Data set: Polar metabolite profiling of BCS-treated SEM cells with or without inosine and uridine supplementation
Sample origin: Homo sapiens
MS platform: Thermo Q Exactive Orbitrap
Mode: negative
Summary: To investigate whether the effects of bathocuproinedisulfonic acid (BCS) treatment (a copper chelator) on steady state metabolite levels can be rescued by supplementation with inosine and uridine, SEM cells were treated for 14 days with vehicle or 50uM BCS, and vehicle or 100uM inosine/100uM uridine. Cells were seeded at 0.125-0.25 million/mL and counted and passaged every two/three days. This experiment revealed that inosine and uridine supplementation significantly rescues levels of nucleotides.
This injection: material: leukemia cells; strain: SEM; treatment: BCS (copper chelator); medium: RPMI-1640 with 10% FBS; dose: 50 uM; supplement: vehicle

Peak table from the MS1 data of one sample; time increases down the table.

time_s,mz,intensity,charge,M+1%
692,211.002,4.1e4,-,-
692,335.052,3.8e4,-,-
692,187.099,3.6e4,-,-
693,112.990,4.5e5,-,-
693,111.021,9.4e4,-,-
693,388.966,8.7e4,-,-
693,389.017,7.9e4,-,-
693,119.036,7.9e4,-,-
693,164.029,7.1e4,-,-
693,115.078,7.0e4,-,-
693,261.966,5.2e4,-,-
693,309.992,5.2e4,-,-
693,357.027,4.8e4,-,-
694,145.016,9.2e5,1,8
694,506.928,1.0e5,-,-
694,141.021,9.5e4,-,-
694,232.925,9.2e4,-,-
694,394.992,8.9e4,-,-
694,174.964,6.5e4,-,-
694,95.014,6.0e4,-,-
694,262.057,5.5e4,-,-
694,291.008,5.4e4,-,-
695,453.088,3.0e5,-,-
695,604.070,2.6e5,1,19
695,198.955,9.5e4,-,-
695,189.005,9.4e4,-,-
695,394.986,8.5e4,-,-
695,205.036,8.1e4,-,-
695,219.176,7.8e4,-,-
695,80.012,5.3e4,-,-
695,87.045,4.9e4,-,-
695,411.060,4.7e4,-,-
695,252.915,3.6e4,-,-
697,128.037,1.0e6,-,-
697,338.989,3.8e5,-,-
697,277.056,3.3e5,-,-
697,337.058,1.7e5,-,-
697,215.020,6.5e4,-,-
697,158.936,6.1e4,-,-
697,336.328,6.0e4,-,-
697,233.155,5.9e4,-,-
697,124.042,3.6e4,-,-
698,321.046,2.7e5,-,-
698,239.020,8.0e4,-,-
698,790.941,4.7e4,-,-
699,421.062,6.5e5,1,19
699,201.041,3.9e5,-,-
699,226.997,5.9e4,-,-
699,181.026,5.3e4,-,-
700,145.016,7.9e5,-,-
700,295.885,1.9e5,-,-
700,469.083,1.2e5,-,-
700,273.025,1.0e5,-,-
700,454.092,6.5e4,-,-
700,321.001,5.0e4,-,-
700,176.033,3.6e4,-,-
701,236.998,5.9e4,-,-
701,193.008,5.3e4,-,-
701,291.053,5.2e4,-,-
701,642.984,5.0e4,-,-
703,247.010,1.3e6,1,9
703,344.977,1.1e6,1,11
703,291.036,2.2e5,-,-
703,319.048,1.7e5,-,-
703,297.883,1.6e5,-,-
703,286.919,1.3e5,-,-
703,447.022,1.0e5,-,-
703,154.063,8.0e4,-,-
703,375.057,5.5e4,-,-
703,494.084,3.9e4,-,-
704,337.041,1.5e6,1,13
704,359.026,3.6e5,1,16
704,136.995,3.3e5,-,-
704,263.041,2.4e5,-,-
704,305.052,2.0e5,-,-
704,484.025,1.6e5,-,-
704,297.083,1.2e5,-,-
704,465.033,9.1e4,-,-
704,367.068,4.7e4,-,-
704,113.001,4.3e4,-,-
705,485.021,2.7e5,-,-
705,515.089,8.2e4,-,-
706,559.097,2.4e5,-,-
706,182.994,1.0e5,-,-
706,456.993,8.1e4,-,-
707,251.470,3.0e5,-,-
707,108.000,2.9e5,-,-
707,189.022,1.8e5,-,-
708,402.046,5.2e5,1,19
710,197.912,1.3e6,-,-
710,481.977,6.4e5,-,-
710,174.013,5.7e5,-,-
710,123.995,3.5e5,-,-
710,373.022,2.9e5,-,-
710,345.027,2.2e5,-,-
710,177.032,1.9e5,-,-
710,130.034,1.1e5,-,-
711,80.965,8.6e5,-,-
711,286.068,7.2e5,-,-
711,99.009,7.1e5,-,-
711,357.027,2.8e5,-,-
711,396.971,2.4e5,-,-
711,82.996,1.6e5,-,-
711,143.109,1.5e5,-,-
711,326.061,1.5e5,-,-
711,131.036,1.4e5,-,-
711,84.009,1.3e5,-,-
712,85.029,1.2e6,-,-
712,136.995,9.5e5,-,-
712,87.009,7.1e5,-,-
712,125.996,5.4e5,-,-
712,167.990,4.4e5,-,-
712,125.008,3.3e5,-,-
712,73.029,2.5e5,-,-
712,96.004,1.7e5,-,-
712,87.007,1.4e5,-,-
712,171.140,1.2e5,-,-
712,104.981,8.6e4,-,-
713,135.988,6.4e5,-,-
713,94.996,1.8e5,-,-
713,320.034,1.5e5,-,-
713,219.052,1.5e5,-,-
713,389.017,1.5e5,-,-
713,247.046,1.3e5,-,-
713,175.014,1.2e5,-,-
714,107.992,5.3e5,-,-
714,154.050,2.4e5,-,-
714,164.019,1.7e5,-,-
714,199.171,1.3e5,-,-
714,201.982,1.1e5,-,-
716,168.985,9.4e5,-,-
716,138.987,8.3e5,-,-
716,214.986,3.8e5,-,-
716,139.995,3.7e5,-,-
716,267.072,3.3e5,-,-
716,154.006,3.0e5,-,-
716,276.983,2.1e5,-,-
716,197.693,1.2e5,-,-
717,458.902,1.2e6,1,19
717,319.031,1.0e6,-,-
717,138.021,1.0e6,-,-
717,125.003,8.4e5,-,-
717,219.969,7.1e5,-,-
717,461.057,7.1e5,-,-
717,98.490,4.4e5,-,-
717,418.962,3.2e5,-,-
717,152.998,2.4e5,-,-
717,123.988,1.7e5,-,-
717,568.982,1.4e5,-,-
718,198.060,1.1e6,-,-
718,339.057,9.0e5,1,19
718,200.995,2.5e5,-,-
718,154.048,2.1e5,-,-
718,151.983,2.0e5,-,-
718,503.946,1.7e5,-,-
718,288.036,1.4e5,-,-
719,197.972,6.2e5,-,-
719,421.043,5.1e5,-,-
719,259.046,4.3e5,-,-
719,156.997,2.5e5,-,-
719,197.955,2.3e5,-,-
719,197.967,2.3e5,-,-
719,197.963,2.2e5,-,-
719,322.980,1.1e5,-,-
720,504.877,2.4e5,-,-
720,307.031,1.9e5,-,-
720,502.877,1.8e5,-,-
720,126.987,1.6e5,-,-
720,287.041,1.5e5,-,-
720,233.030,1.4e5,-,-
720,420.047,1.4e5,-,-
720,198.027,1.2e5,-,-
720,153.020,1.0e5,-,-
720,171.140,9.9e4,-,-
720,154.019,8.4e4,-,-
720,75.023,7.9e4,-,-
721,215.978,2.5e5,-,-
721,198.010,2.0e5,-,-
721,251.041,1.7e5,-,-
721,141.021,1.4e5,-,-
721,263.475,1.3e5,-,-
721,170.996,1.0e5,-,-
721,197.950,1.0e5,-,-
723,153.992,5.4e5,-,-
723,153.949,1.6e5,-,-
723,257.031,1.5e5,-,-
723,201.041,9.9e4,-,-
723,469.083,9.7e4,-,-
723,95.014,9.2e4,-,-
724,197.958,2.7e5,-,-
724,317.936,1.9e5,-,-
724,217.036,1.3e5,-,-
724,347.043,6.1e4,-,-
725,383.046,3.4e5,-,-
726,197.003,7.5e4,-,-
727,197.910,2.8e5,-,-
727,449.057,2.5e5,-,-
727,249.025,1.0e5,-,-
727,233.155,7.2e4,-,-
727,312.172,7.0e4,-,-
727,403.052,5.7e4,-,-
729,87.009,5.5e5,-,-
729,286.919,1.1e5,-,-
729,189.041,1.0e5,-,-
729,111.021,8.4e4,-,-
729,196.662,6.6e4,-,-
729,113.037,4.5e4,-,-
730,96.960,1.4e6,-,-
730,512.955,3.0e5,-,-
730,154.949,2.7e5,-,-
730,232.925,2.2e5,-,-
730,259.977,9.8e4,-,-
730,267.036,7.6e4,-,-
730,161.047,7.0e4,-,-
730,132.032,6.3e4,-,-
730,261.061,5.9e4,-,-
730,379.006,5.8e4,-,-
730,235.943,5.7e4,-,-
730,128.000,5.1e4,-,-
730,317.052,4.9e4,-,-
730,279.036,4.9e4,-,-
730,100.004,3.6e4,-,-
731,261.025,4.0e5,-,-
731,295.885,2.6e5,-,-
731,375.038,2.2e5,-,-
731,379.032,2.2e5,-,-
731,293.015,2.1e5,-,-
731,396.970,2.1e5,-,-
731,425.038,1.9e5,-,-
731,539.069,1.7e5,-,-
731,175.018,1.6e5,-,-
731,175.034,1.5e5,-,-
731,393.049,1.5e5,-,-
731,146.047,1.4e5,-,-
731,265.020,1.4e5,-,-
731,351.057,1.3e5,-,-
731,260.993,1.3e5,-,-
731,272.992,1.1e5,-,-
731,278.999,1.0e5,-,-
731,431.047,9.7e4,-,-
731,98.956,6.7e4,-,-
731,118.006,5.7e4,-,-
731,402.995,5.2e4,-,-
731,130.089,4.6e4,-,-
732,197.913,2.7e5,-,-
732,341.073,2.5e5,-,-
732,385.062,1.7e5,-,-
732,130.016,4.5e4,-,-
732,146.026,3.6e4,-,-
733,117.988,3.5e5,-,-
733,467.048,1.2e5,-,-
733,516.965,7.7e4,-,-
733,454.091,4.7e4,-,-
733,265.056,4.3e4,-,-
734,426.057,4.5e5,-,-
734,198.065,1.2e5,-,-
734,118.989,1.0e5,-,-
734,533.078,6.0e4,-,-
734,138.003,4.7e4,-,-
734,229.036,4.5e4,-,-
734,540.072,4.3e4,-,-
736,158.995,1.3e5,-,-
736,323.062,1.0e5,-,-
736,284.267,7.2e4,-,-
736,513.958,5.3e4,-,-
737,193.009,7.0e4,-,-
737,116.000,4.2e4,-,-
738,216.015,8.1e5,-,-
738,87.009,6.1e5,-,-
738,172.026,2.6e5,-,-
738,437.057,6.7e4,-,-
738,236.933,5.5e4,-,-
738,94.030,4.4e4,-,-
739,99.009,5.4e5,-,-
739,232.925,2.1e5,-,-
739,428.933,8.6e4,-,-
739,78.959,7.7e4,-,-
739,495.080,6.8e4,-,-
739,116.980,6.1e4,-,-
739,124.018,5.7e4,-,-
739,299.880,4.7e4,-,-
739,182.995,2.8e4,-,-
740,128.037,1.0e6,-,-
740,451.073,2.3e5,-,-
740,426.022,9.9e4,-,-
740,138.966,5.4e4,-,-
740,221.083,3.0e4,-,-
742,381.031,1.0e5,-,-
742,315.995,6.9e4,-,-
742,116.988,4.4e4,-,-
743,515.088,1.4e5,-,-
743,505.064,4.9e4,-,-
743,277.020,4.5e4,-,-
743,124.042,4.3e4,-,-
743,417.068,2.5e4,-,-
744,117.021,3.7e5,-,-
744,579.028,1.5e5,-,-
744,353.036,8.9e4,-,-
744,497.078,5.5e4,-,-
744,113.993,3.0e4,-,-
744,182.015,2.4e4,-,-
745,128.037,9.5e5,-,-
745,154.016,7.6e5,-,-
745,87.009,5.4e5,-,-
745,394.986,7.9e4,-,-
746,426.937,5.8e5,1,17
746,361.041,4.4e5,-,-
746,321.047,2.5e5,-,-
746,312.036,2.5e5,1,17
746,146.995,5.5e4,-,-
746,131.084,3.9e4,-,-
746,413.014,3.4e4,-,-
746,185.083,3.4e4,-,-
746,476.073,3.1e4,-,-
746,157.052,3.0e4,-,-
748,155.001,2.2e5,-,-
748,479.068,1.6e5,-,-
748,387.057,1.0e5,-,-
748,356.026,7.1e4,-,-
748,112.042,4.0e4,-,-
748,317.052,3.6e4,-,-
748,211.019,3.5e4,-,-
748,395.173,2.6e4,-,-
749,80.965,7.0e5,-,-
749,138.021,6.7e5,-,-
749,87.009,5.1e5,-,-
749,477.069,1.1e5,1,25
749,217.017,5.9e4,-,-
749,151.041,3.8e4,-,-
749,235.171,2.7e4,-,-
750,349.041,1.1e6,1,15
750,407.083,4.6e4,-,-
750,373.041,3.0e4,-,-
751,345.058,6.3e4,-,-
751,155.019,5.9e4,-,-
751,340.204,5.2e4,-,-
751,565.935,5.0e4,-,-
751,363.057,4.0e4,-,-
751,315.036,3.8e4,-,-
752,543.951,4.7e5,-,-
752,271.473,2.1e5,2,30
752,187.997,6.9e4,-,-
752,411.048,6.5e4,-,-
752,375.105,4.3e4,-,-
752,144.032,4.0e4,-,-
752,463.987,3.8e4,-,-
752,201.005,3.1e4,-,-
752,245.039,2.7e4,-,-
754,521.983,1.0e6,1,11
754,503.981,2.6e5,1,29
754,199.009,1.5e5,-,-
754,545.950,9.0e4,-,-
754,341.015,7.0e4,-,-
754,405.068,6.7e4,-,-
754,393.068,3.2e4,-,-
754,173.046,2.9e4,-,-
755,289.020,4.7e5,1,11
755,175.018,8.3e4,-,-
755,585.076,6.1e4,-,-
755,116.961,4.4e4,-,-
755,244.994,3.6e4,-,-
755,513.017,3.5e4,-,-
755,261.966,3.3e4,-,-
756,145.016,7.0e5,-,-
756,207.016,3.6e5,-,-
756,425.038,1.4e5,-,-
756,449.038,6.7e4,-,-
756,586.993,4.6e4,-,-
756,171.989,4.3e4,-,-
756,150.021,4.2e4,-,-
756,178.016,3.5e4,-,-
756,88.040,3.4e4,-,-
756,281.249,2.9e4,-,-
757,245.030,4.2e5,1,13
757,169.015,2.9e5,-,-
757,159.031,2.8e5,-,-
757,191.009,1.5e5,-,-
757,544.953,1.3e5,-,-
757,138.969,8.2e4,-,-
757,240.054,5.0e4,-,-
757,304.039,4.5e4,-,-
758,231.015,2.9e5,-,-
758,139.005,1.1e5,-,-
758,493.064,6.4e4,-,-
758,229.036,6.1e4,-,-
758,368.966,5.5e4,-,-
758,241.036,5.1e4,-,-
758,193.025,5.0e4,-,-
758,297.047,4.7e4,-,-
758,509.059,4.6e4,-,-
758,567.066,4.5e4,-,-
758,258.025,4.4e4,-,-
758,210.042,3.3e4,-,-
760,185.970,1.5e5,-,-
760,187.026,1.4e5,-,-
760,335.026,7.6e4,-,-
760,309.046,7.1e4,-,-
760,397.043,5.7e4,-,-
760,199.026,5.2e4,-,-
760,557.082,4.7e4,-,-
